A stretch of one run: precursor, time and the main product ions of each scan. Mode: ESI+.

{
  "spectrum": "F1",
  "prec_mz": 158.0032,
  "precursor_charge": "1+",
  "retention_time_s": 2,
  "peak_list": [[158.003, 999], [106.992, 214], [97.008, 156], [125.002, 85], [78.997, 82], [59.069, 62], [57.995, 56], [112.891, 56], [111.057, 56], [112.132, 51], [91.968, 48], [59.945, 48], [107.075, 47], [53.975, 45], [60.977, 45], [68.973, 43], [69.926, 43], [98.030, 43]]
}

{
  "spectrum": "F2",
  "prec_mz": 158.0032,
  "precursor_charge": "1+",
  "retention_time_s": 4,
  "peak_list": [[158.003, 999], [106.992, 216], [97.008, 98], [125.002, 97], [112.134, 84], [96.905, 55], [88.987, 54], [73.945, 48]]
}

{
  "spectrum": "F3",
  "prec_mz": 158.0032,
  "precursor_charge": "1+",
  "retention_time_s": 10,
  "peak_list": [[158.003, 999], [106.992, 278], [125.003, 141], [97.008, 93], [78.997, 73], [99.852, 56], [144.941, 54], [57.085, 53], [98.940, 53], [87.932, 52], [53.018, 50], [50.971, 48]]
}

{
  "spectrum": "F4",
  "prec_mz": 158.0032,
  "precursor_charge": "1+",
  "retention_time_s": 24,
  "peak_list": [[158.003, 999], [106.992, 181], [97.008, 135], [125.002, 92], [154.884, 68], [78.997, 65], [62.931, 61], [137.132, 58], [65.910, 57], [84.109, 54], [56.943, 47]]
}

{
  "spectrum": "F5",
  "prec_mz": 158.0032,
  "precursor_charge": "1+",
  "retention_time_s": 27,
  "peak_list": [[158.003, 999], [106.992, 258], [125.002, 175], [78.997, 76], [125.849, 68], [144.891, 59], [61.065, 57], [57.986, 55], [102.058, 54], [58.982, 50], [54.041, 49], [94.123, 48]]
}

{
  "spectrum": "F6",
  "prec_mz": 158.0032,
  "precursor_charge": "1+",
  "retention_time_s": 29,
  "peak_list": [[158.003, 999], [106.992, 220], [78.997, 103], [125.003, 99], [134.994, 61], [55.929, 48]]
}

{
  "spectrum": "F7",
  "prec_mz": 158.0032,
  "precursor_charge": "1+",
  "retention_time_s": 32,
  "peak_list": [[158.003, 999], [106.992, 240], [97.007, 102], [78.997, 97], [69.003, 62], [71.017, 61], [135.079, 61], [78.944, 57], [114.956, 56], [88.891, 54], [117.002, 53]]
}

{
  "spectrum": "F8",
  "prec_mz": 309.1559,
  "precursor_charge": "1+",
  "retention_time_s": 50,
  "peak_list": [[279.145, 999], [205.084, 181], [284.065, 106], [309.155, 90], [205.075, 81], [195.087, 66], [302.362, 46], [143.812, 39], [190.234, 35], [258.762, 32], [293.144, 31], [205.000, 30]]
}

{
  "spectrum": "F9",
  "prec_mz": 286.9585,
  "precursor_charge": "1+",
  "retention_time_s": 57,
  "peak_list": [[224.966, 999], [222.969, 445], [205.077, 431], [125.000, 256], [284.066, 193], [160.976, 147], [186.992, 136], [195.088, 122], [286.957, 120], [205.260, 80], [252.293, 78], [218.209, 66], [258.893, 64], [138.000, 64], [258.831, 56], [273.808, 55], [143.841, 55], [74.078, 54], [274.271, 54], [143.819, 52], [259.124, 52], [67.044, 51], [180.138, 50], [186.976, 50], [258.748, 49], [173.067, 48]]
}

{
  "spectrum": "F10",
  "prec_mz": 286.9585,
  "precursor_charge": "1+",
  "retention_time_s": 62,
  "peak_list": [[224.966, 999], [205.079, 537], [222.969, 451], [284.066, 259], [160.977, 229], [125.000, 228], [286.957, 167], [186.993, 142], [162.974, 111], [252.308, 97], [205.165, 92], [69.082, 81], [252.265, 80], [71.937, 79], [262.230, 79], [258.718, 77], [73.075, 74], [126.845, 74], [126.904, 73], [258.962, 72], [258.824, 72], [99.851, 67], [248.974, 65], [258.730, 65], [74.004, 63], [142.984, 62], [78.952, 60], [110.076, 57]]
}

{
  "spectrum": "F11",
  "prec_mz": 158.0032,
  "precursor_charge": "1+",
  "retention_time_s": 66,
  "peak_list": [[158.003, 999], [106.992, 287], [125.003, 155], [97.008, 97], [78.997, 78], [63.979, 69], [86.097, 59], [135.121, 58], [149.806, 57], [54.006, 57], [156.172, 54]]
}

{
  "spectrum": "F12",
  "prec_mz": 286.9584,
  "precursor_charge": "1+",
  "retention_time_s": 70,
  "peak_list": [[224.966, 999], [222.969, 500], [205.079, 470], [125.000, 281], [284.067, 263], [160.977, 193], [186.992, 155], [286.959, 138], [162.974, 132], [195.088, 121], [204.994, 96], [188.989, 92], [258.718, 77], [126.846, 75], [258.739, 74], [228.143, 73], [171.826, 71], [148.830, 70], [186.826, 69], [267.902, 67], [218.210, 67], [225.756, 63], [140.829, 63], [256.851, 63], [65.079, 62], [81.094, 62], [155.891, 62], [185.920, 61]]
}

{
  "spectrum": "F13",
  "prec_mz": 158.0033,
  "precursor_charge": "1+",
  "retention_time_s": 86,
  "peak_list": [[158.003, 999], [106.992, 214], [97.008, 81], [78.997, 76], [95.983, 70], [125.003, 70], [129.019, 64], [91.031, 63], [73.893, 61], [84.970, 60], [144.001, 60], [86.947, 54]]
}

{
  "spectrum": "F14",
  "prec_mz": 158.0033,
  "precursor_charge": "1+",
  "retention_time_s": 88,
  "peak_list": [[158.003, 999], [106.992, 205], [125.003, 166], [78.997, 85], [92.119, 70], [149.082, 65], [111.059, 61], [55.977, 61], [57.064, 59], [81.108, 59], [77.926, 58], [97.041, 57]]
}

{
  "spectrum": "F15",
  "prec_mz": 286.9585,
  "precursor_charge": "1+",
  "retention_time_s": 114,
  "peak_list": [[224.966, 999], [222.969, 493], [205.080, 459], [125.000, 250], [160.977, 210], [284.067, 176], [286.959, 170], [186.993, 155], [195.088, 89], [274.226, 88], [258.828, 84], [204.996, 84], [136.957, 62], [78.915, 60], [179.226, 59], [241.306, 58], [223.743, 54], [146.053, 54], [68.953, 53], [165.108, 52]]
}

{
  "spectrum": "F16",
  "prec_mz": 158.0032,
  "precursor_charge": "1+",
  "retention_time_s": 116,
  "peak_list": [[158.003, 999], [106.992, 160], [125.002, 98], [61.988, 77], [97.008, 73], [117.145, 71], [100.018, 71], [131.129, 70], [115.871, 69], [148.085, 68], [89.923, 66], [82.076, 65], [70.952, 58]]
}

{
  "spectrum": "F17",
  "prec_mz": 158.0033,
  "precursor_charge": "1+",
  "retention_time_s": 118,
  "peak_list": [[158.003, 999], [106.992, 294], [125.003, 122], [97.008, 98], [96.112, 75], [73.080, 71], [145.824, 66], [90.069, 66], [93.890, 66], [99.138, 63], [104.111, 62], [147.109, 62], [89.054, 60], [65.939, 54]]
}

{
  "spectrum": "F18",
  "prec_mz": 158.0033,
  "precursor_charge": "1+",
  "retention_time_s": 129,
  "peak_list": [[158.003, 999], [106.992, 236], [125.003, 109], [122.149, 71], [64.025, 60], [130.092, 60], [63.916, 60], [82.947, 59]]
}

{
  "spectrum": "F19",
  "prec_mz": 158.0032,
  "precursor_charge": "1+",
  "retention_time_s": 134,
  "peak_list": [[158.003, 999], [106.992, 284], [125.003, 127], [125.839, 92], [97.008, 79], [89.892, 64], [139.010, 60], [140.925, 57], [96.996, 55], [122.090, 54], [129.104, 50]]
}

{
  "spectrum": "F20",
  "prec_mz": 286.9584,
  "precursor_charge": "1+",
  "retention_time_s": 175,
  "peak_list": [[224.966, 999], [205.075, 449], [222.969, 430], [160.977, 268], [125.000, 211], [284.066, 199], [286.958, 142], [204.989, 139], [186.993, 138], [162.973, 84], [205.159, 79], [125.841, 78], [195.088, 75], [258.758, 72], [274.222, 70], [165.889, 69], [249.860, 69], [170.906, 64], [225.791, 62], [77.988, 61], [102.853, 59], [184.935, 59], [161.187, 58], [258.747, 56], [278.158, 55], [83.110, 54], [76.083, 53], [177.126, 51]]
}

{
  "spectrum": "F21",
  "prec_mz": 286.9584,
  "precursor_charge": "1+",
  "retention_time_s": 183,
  "peak_list": [[224.966, 999], [222.969, 455], [205.077, 423], [125.000, 261], [284.068, 220], [186.993, 187], [160.977, 173], [286.959, 154], [204.993, 122], [195.088, 110], [188.990, 102], [205.162, 101], [258.758, 95], [162.974, 87], [258.736, 87], [258.801, 77], [196.781, 68], [257.735, 66], [118.104, 63], [264.988, 63], [74.973, 63], [145.001, 61], [173.878, 58], [161.862, 57], [277.764, 57], [91.122, 56], [69.918, 56], [87.097, 56]]
}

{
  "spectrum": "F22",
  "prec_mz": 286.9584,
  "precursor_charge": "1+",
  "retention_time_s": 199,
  "peak_list": [[224.966, 999], [205.077, 454], [222.969, 442], [284.066, 260], [160.976, 211], [125.000, 179], [286.958, 138], [204.993, 84], [118.110, 75], [258.734, 73], [235.828, 70], [258.784, 70], [129.864, 68], [192.813, 67], [123.851, 66], [196.168, 62], [155.143, 61], [268.719, 59], [258.809, 58], [129.868, 57], [99.009, 57], [110.131, 51]]
}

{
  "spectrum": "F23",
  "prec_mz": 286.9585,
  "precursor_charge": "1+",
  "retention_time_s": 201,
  "peak_list": [[224.966, 999], [222.969, 692], [205.074, 524], [284.066, 260], [125.000, 251], [160.977, 243], [286.957, 225], [186.992, 164], [204.989, 143], [162.974, 105], [205.158, 104], [195.088, 90], [258.742, 74], [258.808, 74], [176.110, 74], [82.955, 72], [258.759, 72], [155.934, 69], [118.145, 69], [168.933, 69], [81.944, 65], [283.188, 65], [118.004, 64], [223.089, 64], [92.930, 63], [102.985, 61], [171.119, 61], [242.273, 60]]
}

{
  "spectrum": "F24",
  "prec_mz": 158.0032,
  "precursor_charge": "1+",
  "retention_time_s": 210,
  "peak_list": [[158.003, 999], [106.992, 198], [125.002, 118], [78.997, 106], [120.996, 89], [142.081, 80], [75.019, 68], [84.081, 67], [128.140, 65], [125.851, 63], [58.054, 60], [109.044, 59], [63.031, 55]]
}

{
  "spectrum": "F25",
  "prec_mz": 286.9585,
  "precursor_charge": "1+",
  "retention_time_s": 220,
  "peak_list": [[224.966, 999], [222.969, 510], [205.074, 451], [160.977, 231], [125.000, 214], [284.067, 207], [186.993, 149], [286.959, 132], [195.089, 84], [258.769, 68], [228.179, 66], [237.781, 64], [115.050, 64], [181.173, 60], [216.981, 58], [283.969, 57], [76.975, 57], [256.796, 56], [91.870, 56], [180.861, 53]]
}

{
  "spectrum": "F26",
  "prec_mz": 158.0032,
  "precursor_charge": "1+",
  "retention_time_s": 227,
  "peak_list": [[158.003, 999], [106.992, 266], [97.008, 167], [78.997, 111], [144.992, 86], [91.117, 80], [103.101, 75], [82.873, 73], [110.031, 73], [127.038, 72], [96.870, 71], [141.138, 69], [117.086, 68], [90.960, 67], [52.904, 67], [71.877, 66]]
}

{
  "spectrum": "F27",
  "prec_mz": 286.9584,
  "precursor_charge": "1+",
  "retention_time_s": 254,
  "peak_list": [[224.966, 999], [205.073, 451], [222.969, 420], [160.976, 230], [284.066, 205], [125.000, 196], [186.992, 181], [286.957, 161], [274.207, 91], [188.989, 75], [249.846, 67], [219.813, 66], [196.934, 59], [258.751, 59], [258.733, 59], [94.926, 58], [261.085, 57], [134.823, 56], [258.723, 56], [117.923, 54], [87.980, 50], [234.228, 49], [108.946, 47]]
}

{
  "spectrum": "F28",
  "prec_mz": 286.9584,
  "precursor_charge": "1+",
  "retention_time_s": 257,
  "peak_list": [[224.966, 999], [205.073, 447], [222.969, 436], [284.067, 259], [125.000, 252], [160.977, 207], [186.992, 183], [286.958, 151], [274.220, 90], [179.856, 68], [120.158, 67], [249.861, 66], [204.987, 62], [93.076, 60], [211.808, 60], [112.973, 59], [283.870, 59], [108.097, 57], [110.051, 52], [270.106, 52], [105.037, 52]]
}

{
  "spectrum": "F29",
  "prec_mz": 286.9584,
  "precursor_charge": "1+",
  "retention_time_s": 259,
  "peak_list": [[224.966, 999], [222.969, 512], [205.071, 494], [125.000, 309], [284.067, 223], [160.976, 194], [286.958, 155], [186.993, 108], [249.847, 90], [205.157, 79], [274.209, 75], [96.921, 67], [94.968, 66], [250.114, 66], [169.869, 62], [151.176, 60], [229.745, 59], [230.739, 59], [106.124, 58], [143.186, 58], [123.058, 57], [258.883, 56], [84.966, 56], [84.024, 55], [186.030, 54], [215.189, 54], [135.163, 53], [114.976, 52]]
}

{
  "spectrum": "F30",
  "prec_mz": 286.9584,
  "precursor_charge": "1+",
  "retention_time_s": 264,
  "peak_list": [[224.966, 999], [222.969, 559], [205.076, 517], [160.977, 223], [125.000, 221], [284.066, 198], [286.957, 188], [186.993, 174], [258.712, 129], [205.161, 116], [249.866, 106], [258.743, 90], [187.095, 85], [217.798, 75], [274.229, 74], [205.058, 73], [105.968, 72], [258.134, 72], [266.230, 69], [103.107, 69], [258.778, 69], [258.841, 69], [257.729, 69], [145.982, 66], [140.887, 66], [232.948, 65], [73.099, 61], [82.913, 61]]
}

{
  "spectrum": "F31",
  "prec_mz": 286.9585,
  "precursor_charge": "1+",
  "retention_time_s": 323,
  "peak_list": [[224.966, 999], [205.070, 496], [222.969, 464], [284.067, 277], [125.000, 270], [160.977, 246], [286.958, 192], [186.993, 174], [205.157, 94], [162.974, 93], [249.862, 89], [237.990, 83], [112.144, 81], [88.071, 78], [233.264, 74], [205.109, 74], [274.226, 73], [177.228, 72], [258.749, 70], [258.862, 69], [226.099, 68], [229.862, 66], [118.100, 65], [73.031, 63], [258.882, 63], [104.960, 62]]
}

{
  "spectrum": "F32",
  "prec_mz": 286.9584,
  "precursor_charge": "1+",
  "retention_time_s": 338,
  "peak_list": [[224.966, 999], [222.969, 502], [205.065, 447], [284.066, 225], [125.000, 198], [286.959, 172], [186.992, 171], [160.977, 147], [195.088, 110], [274.239, 97], [258.787, 82], [204.980, 82], [258.819, 76], [258.758, 72], [256.917, 67], [261.975, 67], [189.894, 67], [112.890, 65], [171.812, 63], [274.050, 62], [244.842, 62], [250.114, 61], [100.132, 58], [275.327, 58], [225.884, 58], [67.926, 58], [208.952, 57], [98.082, 56]]
}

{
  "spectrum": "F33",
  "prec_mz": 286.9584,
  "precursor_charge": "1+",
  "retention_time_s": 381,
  "peak_list": [[224.966, 999], [205.070, 503], [222.969, 430], [284.067, 295], [160.977, 215], [125.000, 200], [286.957, 152], [186.992, 140], [258.728, 136], [258.759, 104], [162.973, 100], [195.087, 90], [204.984, 82], [249.872, 81], [187.911, 77], [274.234, 74], [96.069, 73], [252.865, 72], [108.882, 70], [229.059, 67], [180.153, 67], [247.229, 67], [145.937, 65], [269.787, 65], [140.868, 64], [121.955, 59], [121.984, 57], [117.068, 56]]
}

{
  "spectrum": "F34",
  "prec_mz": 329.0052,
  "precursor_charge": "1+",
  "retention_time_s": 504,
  "peak_list": [[252.997, 999], [251.000, 481], [174.992, 357], [98.984, 306], [205.076, 269], [176.989, 182], [284.066, 139], [205.067, 69], [204.991, 50], [262.171, 50], [274.212, 50], [249.848, 50], [258.751, 45], [304.759, 40], [324.378, 38], [160.906, 38], [109.008, 36], [246.145, 36], [87.889, 36], [225.750, 34], [200.842, 34], [96.867, 34], [220.024, 33]]
}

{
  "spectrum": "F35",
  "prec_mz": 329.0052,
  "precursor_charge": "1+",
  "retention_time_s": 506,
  "peak_list": [[252.997, 999], [251.000, 485], [174.992, 349], [98.984, 265], [205.075, 245], [176.990, 167], [284.066, 130], [253.727, 38], [158.969, 34], [287.069, 34], [90.879, 33], [217.265, 33]]
}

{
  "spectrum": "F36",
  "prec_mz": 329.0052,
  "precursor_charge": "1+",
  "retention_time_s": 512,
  "peak_list": [[252.997, 999], [251.000, 584], [174.992, 484], [205.075, 373], [98.984, 353], [284.066, 215], [176.989, 202], [205.066, 113], [204.990, 106], [258.749, 85], [249.848, 76], [165.882, 75], [302.321, 66], [258.770, 64], [274.212, 64], [195.087, 62], [125.835, 61], [205.088, 60], [189.835, 57], [209.180, 54], [125.142, 51], [241.754, 51], [184.829, 49], [81.918, 49]]
}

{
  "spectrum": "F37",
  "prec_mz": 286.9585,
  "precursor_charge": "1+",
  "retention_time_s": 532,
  "peak_list": [[224.966, 999], [205.069, 534], [222.969, 401], [125.000, 313], [284.067, 280], [160.977, 194], [286.958, 158], [186.993, 140], [249.878, 93], [162.973, 92], [274.244, 91], [125.849, 85], [205.155, 83], [207.017, 74], [150.047, 69], [270.283, 65], [98.972, 64], [174.123, 63], [121.102, 62]]
}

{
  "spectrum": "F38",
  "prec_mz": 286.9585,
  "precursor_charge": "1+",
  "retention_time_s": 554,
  "peak_list": [[224.966, 999], [205.071, 500], [222.969, 355], [284.066, 246], [286.958, 227], [160.976, 197], [125.000, 177], [186.992, 157], [188.990, 112], [153.815, 74], [89.045, 71], [222.239, 69], [173.169, 69], [218.197, 67], [151.815, 67], [180.230, 66], [138.913, 63], [117.097, 63], [70.938, 61], [103.110, 59], [258.810, 59], [79.931, 58], [137.851, 57], [70.057, 55]]
}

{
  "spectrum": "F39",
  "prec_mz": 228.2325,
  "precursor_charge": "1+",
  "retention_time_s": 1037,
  "peak_list": [[228.232, 999], [205.070, 388], [205.155, 76], [127.059, 56], [180.193, 53], [79.089, 52], [183.050, 51], [117.147, 51], [70.894, 50], [123.105, 46], [78.967, 46]]
}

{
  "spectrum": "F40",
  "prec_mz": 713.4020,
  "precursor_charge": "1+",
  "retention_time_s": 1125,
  "peak_list": [[559.305, 999], [205.076, 376], [713.406, 302], [391.286, 292], [653.381, 287], [635.373, 232], [284.067, 204], [351.194, 191], [389.362, 143], [499.283, 136], [368.197, 128], [621.341, 123], [646.215, 119], [433.235, 94], [385.200, 89], [342.180, 89], [481.270, 88], [329.702, 78], [617.033, 76], [355.191, 76], [467.241, 73], [448.760, 72], [369.203, 66], [249.868, 64], [205.055, 63], [626.936, 61], [335.011, 58], [302.358, 58]]
}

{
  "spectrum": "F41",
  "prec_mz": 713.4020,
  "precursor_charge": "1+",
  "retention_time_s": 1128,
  "peak_list": [[559.302, 999], [205.074, 442], [391.283, 360], [653.380, 299], [635.370, 283], [713.399, 282], [389.370, 221], [284.067, 219], [351.193, 191], [499.279, 138], [646.190, 135], [373.276, 132], [621.336, 120], [418.483, 99], [385.195, 95], [537.516, 93], [329.689, 86], [472.432, 83], [355.189, 82], [302.354, 82], [541.299, 80], [258.776, 78], [369.202, 75], [205.064, 74], [480.968, 72], [673.672, 71], [482.510, 71], [617.051, 70]]
}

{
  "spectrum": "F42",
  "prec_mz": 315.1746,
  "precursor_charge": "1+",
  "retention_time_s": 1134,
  "peak_list": [[117.070, 999], [205.073, 310], [193.101, 167], [284.066, 163], [205.063, 127], [204.988, 81], [302.334, 75], [274.226, 70], [258.736, 65], [224.816, 57], [99.916, 57], [126.930, 57], [125.841, 55], [211.227, 54], [231.910, 53], [192.860, 53], [140.139, 50], [241.283, 49], [95.001, 48], [100.037, 47], [83.023, 45], [258.728, 43]]
}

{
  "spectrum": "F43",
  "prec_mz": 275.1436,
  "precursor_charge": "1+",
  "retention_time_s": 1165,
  "peak_list": [[131.049, 999], [205.071, 426], [213.165, 64], [140.912, 56], [127.064, 55], [258.742, 54], [208.138, 52], [252.719, 52], [164.980, 51], [185.971, 49], [98.128, 48]]
}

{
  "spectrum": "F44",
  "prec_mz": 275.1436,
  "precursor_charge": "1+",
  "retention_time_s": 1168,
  "peak_list": [[131.049, 999], [205.072, 467], [205.157, 105], [275.144, 81], [258.723, 70], [177.214, 69], [258.756, 66], [155.928, 64], [155.189, 63], [76.015, 58], [190.175, 55], [116.907, 54], [74.939, 53], [192.836, 53], [126.860, 53], [239.891, 51], [86.119, 48], [258.785, 48]]
}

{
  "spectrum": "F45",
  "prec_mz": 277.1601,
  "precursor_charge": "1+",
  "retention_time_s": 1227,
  "peak_list": [[133.065, 999], [205.070, 383], [277.159, 157], [235.169, 64], [204.985, 63], [258.777, 61], [224.859, 50], [134.827, 49], [258.868, 48], [258.888, 48], [73.951, 46], [230.878, 46], [73.912, 44], [168.136, 43], [218.934, 41], [75.093, 41]]
}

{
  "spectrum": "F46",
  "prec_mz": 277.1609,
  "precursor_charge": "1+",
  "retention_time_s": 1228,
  "peak_list": [[133.065, 999], [205.068, 287], [277.158, 124], [258.806, 65], [258.721, 56], [258.779, 51], [197.079, 43], [127.981, 43], [108.089, 43], [201.873, 42], [96.992, 41], [235.149, 40], [174.085, 40], [172.166, 40], [253.758, 40], [270.337, 36], [184.971, 35], [111.865, 35], [210.130, 34], [77.940, 33], [112.013, 33]]
}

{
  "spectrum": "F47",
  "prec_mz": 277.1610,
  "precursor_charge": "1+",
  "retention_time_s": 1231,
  "peak_list": [[133.065, 999], [205.070, 359], [277.159, 123], [131.049, 107], [235.170, 77], [258.800, 71], [204.986, 68], [85.913, 51], [187.057, 51], [258.751, 47], [86.039, 46], [168.199, 44], [217.147, 43], [104.084, 43], [73.066, 42], [93.900, 40], [194.062, 40], [245.967, 39], [225.928, 38], [87.023, 38], [140.939, 35]]
}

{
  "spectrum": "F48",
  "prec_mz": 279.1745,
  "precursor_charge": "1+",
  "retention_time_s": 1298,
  "peak_list": [[133.065, 999], [205.071, 383], [279.173, 188], [149.023, 128], [258.727, 85], [274.251, 71], [173.096, 65], [249.884, 63], [258.772, 62], [205.155, 61], [258.800, 55], [194.856, 49], [98.969, 47], [123.137, 47], [94.042, 44], [110.932, 40]]
}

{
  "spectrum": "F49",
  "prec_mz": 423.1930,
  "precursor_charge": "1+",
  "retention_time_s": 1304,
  "peak_list": [[279.174, 999], [133.065, 398], [205.072, 387], [301.156, 251], [284.066, 185], [389.339, 112], [423.193, 97], [373.293, 84], [205.157, 80], [258.714, 79], [418.503, 76], [205.062, 71], [302.366, 66], [335.033, 65], [134.870, 54], [190.205, 53], [188.859, 52], [347.411, 52], [262.163, 50], [201.779, 49], [237.777, 45]]
}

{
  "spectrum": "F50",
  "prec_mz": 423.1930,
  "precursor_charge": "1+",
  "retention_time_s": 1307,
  "peak_list": [[279.174, 999], [133.065, 320], [205.072, 260], [301.156, 249], [284.067, 171], [205.063, 100], [389.360, 88], [205.157, 61], [418.463, 57], [204.987, 56], [389.335, 55], [249.868, 55], [258.779, 52], [259.204, 49], [335.003, 47], [302.339, 45], [170.852, 44], [419.185, 43], [119.079, 42], [209.091, 42], [296.339, 42], [191.852, 41], [348.343, 41], [362.921, 40], [339.052, 39], [139.936, 39], [233.881, 39], [271.799, 36]]
}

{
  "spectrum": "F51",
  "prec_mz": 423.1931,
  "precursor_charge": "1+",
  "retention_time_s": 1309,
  "peak_list": [[279.174, 999], [133.065, 437], [205.076, 386], [301.156, 350], [284.066, 230], [389.393, 179], [391.283, 133], [205.067, 109], [418.466, 90], [423.192, 87], [204.992, 85], [205.161, 81], [274.232, 80], [135.081, 69], [397.049, 67], [249.867, 66], [372.319, 66], [359.362, 64], [181.981, 64], [262.147, 61], [205.095, 61], [258.808, 56], [283.051, 54], [168.186, 51]]
}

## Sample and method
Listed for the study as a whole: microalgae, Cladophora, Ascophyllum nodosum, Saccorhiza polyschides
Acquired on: LTQ Orbitrap
Study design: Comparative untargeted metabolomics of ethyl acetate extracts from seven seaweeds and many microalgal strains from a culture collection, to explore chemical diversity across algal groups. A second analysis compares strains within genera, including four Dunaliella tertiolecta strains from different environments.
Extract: ethyl acetate
Strain: CCAP 914-1
Material: microalgal culture extract
Study: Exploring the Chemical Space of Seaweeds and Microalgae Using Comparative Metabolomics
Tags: microalgae, seaweed, comparative metabolomics, chemical diversity
